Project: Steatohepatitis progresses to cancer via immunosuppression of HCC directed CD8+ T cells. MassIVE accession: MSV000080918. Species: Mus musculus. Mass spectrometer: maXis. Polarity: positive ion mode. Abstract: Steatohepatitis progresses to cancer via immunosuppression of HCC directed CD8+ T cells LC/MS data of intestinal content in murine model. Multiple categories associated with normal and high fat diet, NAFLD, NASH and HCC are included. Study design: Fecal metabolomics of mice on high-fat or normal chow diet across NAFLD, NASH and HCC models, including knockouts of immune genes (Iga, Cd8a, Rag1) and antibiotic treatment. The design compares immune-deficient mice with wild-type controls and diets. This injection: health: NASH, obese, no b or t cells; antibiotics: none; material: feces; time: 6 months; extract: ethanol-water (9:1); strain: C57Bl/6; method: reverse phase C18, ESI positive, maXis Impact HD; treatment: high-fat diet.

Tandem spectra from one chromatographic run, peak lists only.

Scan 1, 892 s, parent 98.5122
{77.998, 8.8}; {86.008, 7.7}; {87.004, 80.4}; {88.003, 4.4}; {90.947, 3.4}; {95.012, 15.3}; {96.009, 100.0}; {97.009, 3.4}

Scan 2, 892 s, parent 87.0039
{75.008, 32.5}; {84.018, 100.0}

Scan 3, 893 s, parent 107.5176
{84.017, 3.1}; {86.007, 36.2}; {87.005, 8.0}; {93.020, 100.0}; {94.022, 5.4}; {95.012, 42.4}; {97.954, 4.9}; {98.017, 7.0}; {99.009, 4.7}; {100.989, 5.9}; {104.019, 7.5}; {104.036, 15.8}; {104.850, 3.9}

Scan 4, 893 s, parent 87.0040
{75.000, 42.0}; {84.014, 100.0}

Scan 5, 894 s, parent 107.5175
{77.999, 9.8}; {84.015, 7.5}; {86.007, 44.7}; {87.003, 4.7}; {93.020, 100.0}; {95.010, 18.9}; {96.009, 22.2}; {102.006, 7.5}; {102.027, 12.1}

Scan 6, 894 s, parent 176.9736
{84.959, 9.6}; {96.934, 5.7}; {100.991, 5.7}; {112.989, 6.6}; {113.963, 7.2}; {114.968, 7.2}; {117.939, 6.3}; {118.944, 7.2}; {119.053, 26.1}; {128.948, 10.5}; {131.002, 34.8}; {132.969, 7.2}; {134.079, 7.5}; {135.947, 16.8}; {136.953, 13.8}; {141.972, 9.3}; {144.021, 6.9}; {147.969, 6.0}; {148.960, 7.2}; {149.013, 100.0}; {150.982, 8.7}; {152.966, 8.4}; {154.972, 9.6}; {155.034, 3.3}; {155.936, 7.2}; {158.963, 17.1}; {162.977, 25.5}; {165.988, 7.2}; {167.025, 90.1}; {174.001, 9.0}; {176.972, 34.8}

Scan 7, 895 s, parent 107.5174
{84.017, 23.8}; {86.006, 100.0}; {87.004, 37.4}; {93.020, 89.1}; {94.017, 22.4}; {94.032, 29.9}; {95.011, 85.7}; {96.009, 42.8}; {96.887, 19.7}; {97.012, 19.0}; {97.031, 18.4}; {98.017, 21.1}; {104.004, 20.4}

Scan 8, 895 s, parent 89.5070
{86.006, 6.7}; {87.004, 100.0}

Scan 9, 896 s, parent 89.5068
{77.998, 7.4}; {86.007, 10.8}; {87.004, 100.0}

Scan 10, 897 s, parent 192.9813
{90.947, 9.1}; {115.956, 4.5}; {116.964, 19.7}; {122.105, 4.1}; {123.965, 8.2}; {124.978, 6.7}; {132.952, 5.4}; {134.039, 4.1}; {134.972, 6.3}; {135.043, 8.2}; {143.949, 6.5}; {144.954, 4.6}; {145.970, 7.1}; {146.974, 11.7}; {148.993, 10.8}; {150.938, 4.8}; {150.992, 5.8}; {152.929, 5.0}; {155.950, 5.2}; {155.973, 4.8}; {159.972, 6.7}; {162.970, 7.8}; {164.985, 100.0}; {166.986, 8.2}; {167.019, 5.6}; {168.948, 14.5}; {170.980, 12.1}; {172.979, 5.4}; {178.964, 4.6}; {179.974, 4.6}; {181.983, 4.8}; {182.957, 5.4}; {183.021, 5.2}; {188.027, 5.9}; {191.009, 5.9}; {192.982, 95.9}

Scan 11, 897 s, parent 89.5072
{77.999, 6.8}; {86.006, 10.1}; {87.004, 100.0}

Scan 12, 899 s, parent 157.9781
{74.929, 9.3}; {84.937, 15.8}; {90.948, 46.6}; {92.953, 12.5}; {95.085, 8.9}; {97.970, 9.7}; {98.976, 23.9}; {99.018, 13.0}; {100.943, 22.7}; {101.978, 10.9}; {107.953, 17.4}; {112.979, 15.4}; {113.962, 20.2}; {114.970, 48.6}; {117.933, 17.8}; {117.971, 10.9}; {122.024, 9.3}; {124.968, 27.5}; {128.953, 18.6}; {129.978, 12.1}; {131.975, 21.1}; {132.960, 63.1}; {133.956, 15.8}; {133.992, 10.1}; {134.973, 12.1}; {135.946, 100.0}; {139.986, 9.3}; {141.962, 19.4}; {142.960, 15.4}; {146.965, 49.4}; {149.988, 12.5}; {150.969, 96.3}; {151.970, 16.2}; {151.996, 13.4}; {153.955, 50.2}; {156.077, 13.4}

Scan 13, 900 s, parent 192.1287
{79.053, 13.4}; {90.905, 18.3}; {90.950, 28.0}; {106.040, 6.6}; {107.056, 7.0}; {108.050, 5.9}; {116.964, 19.2}; {116.984, 8.4}; {121.969, 13.9}; {123.965, 8.6}; {131.001, 7.0}; {131.977, 7.0}; {132.958, 10.1}; {134.978, 7.5}; {135.047, 14.8}; {135.094, 6.8}; {135.973, 9.9}; {136.044, 6.6}; {137.974, 6.4}; {146.972, 16.5}; {146.995, 11.9}; {147.029, 6.2}; {148.988, 13.7}; {149.015, 5.9}; {150.972, 6.6}; {151.960, 6.8}; {162.990, 9.5}; {164.985, 100.0}; {167.022, 6.4}; {167.978, 26.4}; {170.945, 7.0}; {174.973, 8.1}; {178.961, 7.7}; {184.997, 6.2}; {186.932, 8.6}; {186.953, 9.3}
